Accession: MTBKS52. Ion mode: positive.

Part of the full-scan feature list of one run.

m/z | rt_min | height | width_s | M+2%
570.217 | 11.63 | 2.3e1 | 5 | -
569.197 | 11.64 | 4.9e1 | 4 | -
617.196 | 11.64 | 3.0e1 | 8 | -
158.002 | 11.64 | 1.8e1 | 3 | -
286.114 | 11.65 | 2.3e1 | 3 | -
309.011 | 11.65 | 1.8e1 | 3 | -
571.193 | 11.66 | 3.9e1 | 3 | -
139.989 | 11.66 | 3.2e1 | 9 | -
581.238 | 11.68 | 2.6e1 | 3 | -
311.016 | 11.68 | 2.4e1 | 4 | -
1036.537 | 11.69 | 1.4e1 | 3 | -
158.000 | 11.70 | 2.4e1 | 5 | -
100.511 | 11.71 | 2.8e1 | 8 | -
619.238 | 11.72 | 4.5e1 | 5 | -
280.226 | 11.72 | 3.9e1 | 4 | -
130.966 | 11.72 | 1.8e1 | 6 | -
101.074 | 11.72 | 1.4e1 | 7 | -
580.261 | 11.73 | 3.0e1 | 4 | -
112.521 | 11.73 | 1.7e1 | 10 | -
128.953 | 11.74 | 2.5e1 | 11 | -
650.174 | 11.74 | 1.9e1 | 5 | -
140.995 | 11.74 | 1.7e1 | 10 | -
651.170 | 11.74 | 1.7e1 | 3 | -
1102.447 | 11.76 | 2.0e1 | 10 | -
113.017 | 11.76 | 1.8e1 | 10 | -
158.961 | 11.78 | 5.2e1 | 12 | -
1103.455 | 11.78 | 2.6e1 | 7 | -
1104.220 | 11.78 | 1.5e1 | 3 | -
280.229 | 11.79 | 3.8e1 | 3 | -
508.260 | 11.80 | 2.7e1 | 4 | -
504.235 | 11.80 | 3.5e1 | 4 | -
563.166 | 11.80 | 1.5e1 | 5 | -
140.995 | 11.81 | 2.4e1 | 3 | -
253.044 | 11.81 | 1.9e1 | 5 | -
1102.950 | 11.82 | 2.6e1 | 3 | -
261.214 | 11.82 | 2.2e1 | 4 | -
111.523 | 11.84 | 2.7e1 | 14 | -
366.350 | 11.84 | 2.1e1 | 13 | -
182.967 | 11.84 | 1.8e1 | 7 | -
139.990 | 11.85 | 4.3e1 | 11 | -
141.958 | 11.85 | 2.9e1 | 17 | -
530.214 | 11.85 | 2.3e1 | 5 | -
494.286 | 11.85 | 2.0e1 | 4 | -
498.303 | 11.85 | 1.9e1 | 4 | -
115.967 | 11.85 | 1.8e1 | 5 | -
313.256 | 11.86 | 1.6e1 | 6 | -
184.982 | 11.88 | 3.5e1 | 7 | -
130.970 | 11.88 | 2.0e1 | 8 | -
261.218 | 11.89 | 4.2e1 | 4 | -
100.513 | 11.89 | 3.5e1 | 10 | -
112.519 | 11.89 | 1.8e1 | 7 | -
560.143 | 11.91 | 2.8e1 | 8 | -
143.959 | 11.92 | 2.2e1 | 4 | -
469.101 | 11.92 | 1.9e1 | 8 | -
261.213 | 11.93 | 4.2e1 | 5 | -
115.969 | 11.93 | 2.9e1 | 3 | -
560.153 | 11.93 | 2.7e1 | 7 | -
415.206 | 11.94 | 4.1e1 | 6 | -
182.970 | 11.95 | 2.5e1 | 9 | -
939.425 | 11.95 | 2.3e1 | 4 | -
508.248 | 11.96 | 3.4e1 | 3 | -
455.183 | 11.97 | 3.2e1 | 3 | -
522.248 | 11.98 | 3.7e1 | 4 | -
679.351 | 11.98 | 1.5e1 | 4 | -
277.210 | 11.99 | 1.5e1 | 5 | -
100.510 | 12.00 | 2.5e1 | 4 | -
113.968 | 12.02 | 3.2e1 | 32 | -
110.021 | 12.02 | 2.9e1 | 38 | -
158.959 | 12.02 | 4.7e1 | 13 | -
546.349 | 12.02 | 1.9e1 | 4 | -
101.074 | 12.02 | 1.4e1 | 7 | -
545.339 | 12.03 | 3.2e1 | 8 | -
677.322 | 12.03 | 3.1e1 | 10 | -
424.327 | 12.03 | 1.4e1 | 4 | -
115.967 | 12.05 | 1.9e1 | 5 | -
357.246 | 12.06 | 5.2e1 | 6 | -
139.991 | 12.06 | 4.4e1 | 14 | -
140.999 | 12.06 | 2.2e1 | 5 | -
113.018 | 12.06 | 2.1e1 | 12 | -
679.359 | 12.07 | 2.9e1 | 6 | -
143.963 | 12.07 | 2.9e1 | 12 | -
128.951 | 12.08 | 1.5e1 | 5 | -
401.266 | 12.08 | 4.2e1 | 6 | -
379.281 | 12.09 | 2.2e1 | 6 | -
619.228 | 12.13 | 3.6e1 | 3 | -
580.247 | 12.13 | 5.8e1 | 3 | -
456.261 | 12.13 | 4.1e1 | 7 | -
112.521 | 12.14 | 2.0e1 | 14 | -
277.171 | 12.16 | 7.4e1 | 9 | -
436.259 | 12.16 | 4.6e1 | 4 | -
489.128 | 12.17 | 1.9e1 | 5 | -
519.296 | 12.17 | 1.8e1 | 7 | -
161.094 | 12.17 | 1.4e1 | 6 | -
620.253 | 12.18 | 3.2e1 | 4 | -
619.240 | 12.19 | 5.2e1 | 7 | -
581.255 | 12.19 | 2.6e1 | 6 | -
113.022 | 12.19 | 1.7e1 | 5 | -
128.956 | 12.19 | 1.6e1 | 4 | -
518.289 | 12.19 | 6.1e1 | 4 | -
145.955 | 12.19 | 1.5e1 | 8 | -
111.523 | 12.20 | 3.5e1 | 36 | -
261.206 | 12.20 | 2.1e1 | 4 | -
112.519 | 12.20 | 1.6e1 | 4 | -
296.123 | 12.20 | 1.5e1 | 3 | -
337.261 | 12.21 | 4.8e1 | 5 | -
545.339 | 12.22 | 3.6e1 | 3 | -
518.280 | 12.23 | 5.5e1 | 10 | -
598.241 | 12.23 | 4.9e1 | 2 | -
182.972 | 12.23 | 1.9e1 | 5 | -
480.277 | 12.24 | 3.3e1 | 5 | -
336.254 | 12.24 | 2.1e1 | 4 | -
128.954 | 12.24 | 1.7e1 | 5 | -
336.242 | 12.25 | 2.3e1 | 6 | -
335.245 | 12.26 | 6.9e1 | 9 | -
113.018 | 12.26 | 2.1e1 | 7 | -
765.358 | 12.26 | 1.5e1 | 3 | -
491.121 | 12.26 | 1.4e1 | 7 | -
335.238 | 12.28 | 7.0e1 | 11 | -
115.968 | 12.28 | 2.5e1 | 7 | -
455.189 | 12.30 | 3.4e1 | 6 | -
497.301 | 12.30 | 2.4e1 | 2 | -
277.207 | 12.30 | 2.2e1 | 4 | -
434.215 | 12.31 | 2.3e1 | 10 | -
158.002 | 12.32 | 2.5e1 | 11 | -
139.988 | 12.33 | 4.4e1 | 5 | -
113.018 | 12.35 | 2.5e1 | 5 | -
115.970 | 12.35 | 2.2e1 | 5 | -
321.172 | 12.37 | 1.4e1 | 3 | -
703.329 | 12.38 | 2.9e1 | 5 | -
243.875 | 12.38 | 1.4e1 | 7 | -
703.342 | 12.41 | 2.6e1 | 7 | -
140.998 | 12.45 | 2.4e1 | 5 | -
101.072 | 12.46 | 1.7e1 | 4 | -
165.988 | 12.46 | 1.5e1 | 3 | -
128.952 | 12.47 | 1.5e1 | 11 | -
184.987 | 12.50 | 3.5e1 | 7 | -
534.338 | 12.50 | 1.6e1 | 4 | -
355.267 | 12.51 | 2.3e1 | 4 | -
481.275 | 12.52 | 3.7e1 | 4 | -
539.284 | 12.52 | 2.9e1 | 9 | -
112.518 | 12.52 | 2.5e1 | 6 | -
263.227 | 12.53 | 2.2e1 | 3 | -
158.962 | 12.57 | 3.8e1 | 20 | -
412.181 | 12.57 | 1.9e1 | 4 | -
100.015 | 12.57 | 1.6e1 | 13 | -
100.515 | 12.58 | 3.5e1 | 4 | -
143.963 | 12.59 | 3.6e1 | 15 | -
149.024 | 12.60 | 3.8e1 | 9 | -
101.073 | 12.60 | 1.5e1 | 7 | -
113.017 | 12.62 | 1.9e1 | 8 | -
158.000 | 12.63 | 2.0e1 | 5 | -
115.969 | 12.63 | 2.4e1 | 6 | -
113.969 | 12.66 | 2.5e1 | 20 | -
140.997 | 12.68 | 3.4e1 | 10 | -
223.985 | 12.68 | 1.9e1 | 5 | -
128.957 | 12.69 | 1.4e1 | 16 | -
340.341 | 12.70 | 3.7e1 | 5 | -
141.961 | 12.70 | 3.1e1 | 10 | -
110.022 | 12.71 | 2.8e1 | 53 | -
335.237 | 12.71 | 2.4e1 | 7 | -
223.977 | 12.73 | 1.7e1 | 4 | -
145.955 | 12.73 | 1.9e1 | 6 | -
113.020 | 12.74 | 2.7e1 | 7 | -
115.971 | 12.77 | 2.5e1 | 3 | -
141.987 | 12.77 | 2.4e1 | 4 | -
588.316 | 12.77 | 1.9e1 | 4 | -
142.989 | 12.78 | 1.6e1 | 4 | -
340.343 | 12.79 | 3.7e1 | 2 | -
140.995 | 12.79 | 3.9e1 | 16 | -
145.959 | 12.79 | 2.0e1 | 7 | -
429.302 | 12.79 | 1.6e1 | 5 | -
186.976 | 12.81 | 2.6e1 | 6 | -
182.963 | 12.83 | 3.2e1 | 3 | -
241.877 | 12.83 | 1.6e1 | 9 | -
471.221 | 12.84 | 5.1e1 | 9 | -
115.970 | 12.84 | 2.7e1 | 16 | -
113.017 | 12.84 | 1.7e1 | 5 | -
113.967 | 12.85 | 2.7e1 | 31 | -
165.989 | 12.86 | 1.8e1 | 7 | -
184.984 | 12.87 | 5.6e1 | 31 | -
489.231 | 12.87 | 4.7e1 | 8 | -
143.965 | 12.87 | 3.6e1 | 5 | -
335.242 | 12.89 | 5.4e1 | 11 | -
158.003 | 12.89 | 1.7e1 | 18 | -
340.344 | 12.90 | 4.6e1 | 7 | -
100.013 | 12.90 | 1.4e1 | 3 | -
184.979 | 12.90 | 4.4e1 | 5 | -
243.881 | 12.90 | 2.3e1 | 4 | -
812.393 | 12.90 | 1.7e1 | 9 | -
186.976 | 12.91 | 2.7e1 | 2 | -
531.235 | 12.92 | 7.6e1 | 8 | -
473.129 | 12.92 | 2.5e1 | 4 | -
101.513 | 12.92 | 1.4e1 | 5 | -
565.167 | 12.93 | 3.6e1 | 9 | -
101.074 | 12.93 | 1.5e1 | 6 | -
335.248 | 12.94 | 5.1e1 | 6 | -
510.254 | 12.94 | 3.1e1 | 5 | -
491.247 | 12.95 | 6.1e1 | 4 | -
334.292 | 12.96 | 2.6e1 | 5 | -
747.351 | 12.97 | 4.1e1 | 3 | -
